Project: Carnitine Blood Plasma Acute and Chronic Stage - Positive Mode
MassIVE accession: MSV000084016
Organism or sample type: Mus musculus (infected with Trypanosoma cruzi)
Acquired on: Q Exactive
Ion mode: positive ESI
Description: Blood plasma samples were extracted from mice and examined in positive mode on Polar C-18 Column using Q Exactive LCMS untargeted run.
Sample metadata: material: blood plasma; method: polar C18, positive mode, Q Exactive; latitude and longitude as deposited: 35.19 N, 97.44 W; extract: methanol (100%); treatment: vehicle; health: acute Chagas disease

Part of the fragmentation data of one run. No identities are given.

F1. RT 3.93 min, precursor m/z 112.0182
strong (>30%): 89.002 98.008
medium (5-30%): 88.005
weak (<5%): 70.959 77.014 79.997 97.010 100.011 101.011 107.013

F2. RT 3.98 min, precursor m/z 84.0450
strong (>30%): 84.045
medium (5-30%): 56.050
weak (<5%): 69.467

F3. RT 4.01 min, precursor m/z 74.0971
strong (>30%): 56.050 74.097
medium (5-30%): 57.034
weak (<5%): 57.071 70.563

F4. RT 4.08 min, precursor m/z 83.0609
strong (>30%): 83.061
medium (5-30%): 55.055 67.806 72.116
weak (<5%): 54.511 66.573 77.540

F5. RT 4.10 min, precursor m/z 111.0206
strong (>30%): 88.005 97.010
medium (5-30%): 106.015
weak (<5%): 56.966 78.999 100.012

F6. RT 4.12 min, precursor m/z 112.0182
strong (>30%): 89.002 98.008
medium (5-30%): 88.005
weak (<5%): 59.931 70.958 77.013 79.997 97.010 100.011 107.013 112.018

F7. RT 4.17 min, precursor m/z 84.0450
strong (>30%): 84.045
medium (5-30%): 56.050
weak (<5%): 69.058

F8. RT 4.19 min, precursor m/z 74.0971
strong (>30%): 56.050 74.097
medium (5-30%): 57.034
weak (<5%): 57.071

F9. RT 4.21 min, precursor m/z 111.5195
strong (>30%): 88.005 89.002 97.010 98.008
weak (<5%): 77.013 100.011 106.015

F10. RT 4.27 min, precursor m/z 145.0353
strong (>30%): 122.019
medium (5-30%): 78.998 97.008 121.966 145.035
weak (<5%): 60.987 62.930 84.960 99.044 104.009 140.030

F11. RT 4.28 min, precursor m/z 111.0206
strong (>30%): 88.005 97.010
weak (<5%): 79.000 106.015 111.021

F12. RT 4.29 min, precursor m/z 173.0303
strong (>30%): 99.004 122.019 132.004 150.014
medium (5-30%): 89.940 104.009 107.951 130.967 131.968 145.035 148.977 149.979 173.030
weak (<5%): 72.938 80.993 90.948 97.008 125.961

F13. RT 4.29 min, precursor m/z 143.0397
strong (>30%): 97.008 120.024
medium (5-30%): 69.034 78.998 102.013 118.968 125.023 138.034
weak (<5%): 55.055 59.931 60.931 60.958 60.987 97.029 97.065 119.968

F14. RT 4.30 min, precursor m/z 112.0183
strong (>30%): 89.002 98.008
medium (5-30%): 88.005
weak (<5%): 77.013 79.997 97.010 100.011 107.013 112.018

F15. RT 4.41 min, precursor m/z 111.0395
strong (>30%): 88.005 97.010
weak (<5%): 78.999 106.015

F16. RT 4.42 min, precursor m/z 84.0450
strong (>30%): 84.045
medium (5-30%): 56.050

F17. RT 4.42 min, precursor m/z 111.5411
strong (>30%): 88.005 89.002 97.010 98.008
medium (5-30%): 100.011
weak (<5%): 79.000 79.997 106.015 107.013

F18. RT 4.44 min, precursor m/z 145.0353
strong (>30%): 122.019
medium (5-30%): 62.930 78.998 97.008 121.966 145.035
weak (<5%): 60.987 99.044 103.956 104.009 140.030

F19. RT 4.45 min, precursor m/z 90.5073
strong (>30%): 56.966 72.081
medium (5-30%): 58.054 68.990 71.063

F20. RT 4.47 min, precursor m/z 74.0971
strong (>30%): 56.050 74.097
medium (5-30%): 57.034
weak (<5%): 57.071 70.500

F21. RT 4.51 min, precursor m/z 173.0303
strong (>30%): 99.004 122.019 132.004 150.014
medium (5-30%): 89.940 104.009 107.951 130.967 131.968 145.035 148.977 149.980 173.030
weak (<5%): 72.938 80.993 90.948 97.008 125.961

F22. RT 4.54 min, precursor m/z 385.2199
strong (>30%): 385.220
weak (<5%): 100.012 107.943 115.104 303.848 338.831

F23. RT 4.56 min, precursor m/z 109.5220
strong (>30%): 87.004
medium (5-30%): 71.941 74.998 77.999 96.010 98.014
weak (<5%): 65.993 67.055 72.938 82.066 84.003 86.007 89.009 90.948

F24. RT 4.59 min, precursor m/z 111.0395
strong (>30%): 88.005 97.010
weak (<5%): 78.999 106.015

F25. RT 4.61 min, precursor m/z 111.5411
strong (>30%): 88.005 89.002 97.010 98.008
medium (5-30%): 100.011
weak (<5%): 57.935 79.000 106.015 107.013

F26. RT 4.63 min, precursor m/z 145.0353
strong (>30%): 122.019
medium (5-30%): 78.998 97.008 99.045 121.966 145.035
weak (<5%): 60.987 62.930 71.035 71.050 104.009 140.029

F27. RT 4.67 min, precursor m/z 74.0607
strong (>30%): 56.050 74.061
medium (5-30%): 57.034
weak (<5%): 64.847 68.250

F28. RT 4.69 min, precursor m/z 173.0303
strong (>30%): 122.019 132.004 150.014
medium (5-30%): 72.938 89.940 99.004 107.951 130.967 131.968 145.035 148.978 149.978 173.030
weak (<5%): 90.941 97.008 108.951 125.961 126.961

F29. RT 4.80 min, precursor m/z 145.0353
strong (>30%): 122.019
medium (5-30%): 62.930 78.997 97.008 99.044 121.966 145.035
weak (<5%): 60.987 71.050 103.956 104.009 140.030

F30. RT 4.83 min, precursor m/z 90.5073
strong (>30%): 72.081
medium (5-30%): 56.966
weak (<5%): 50.902 72.045
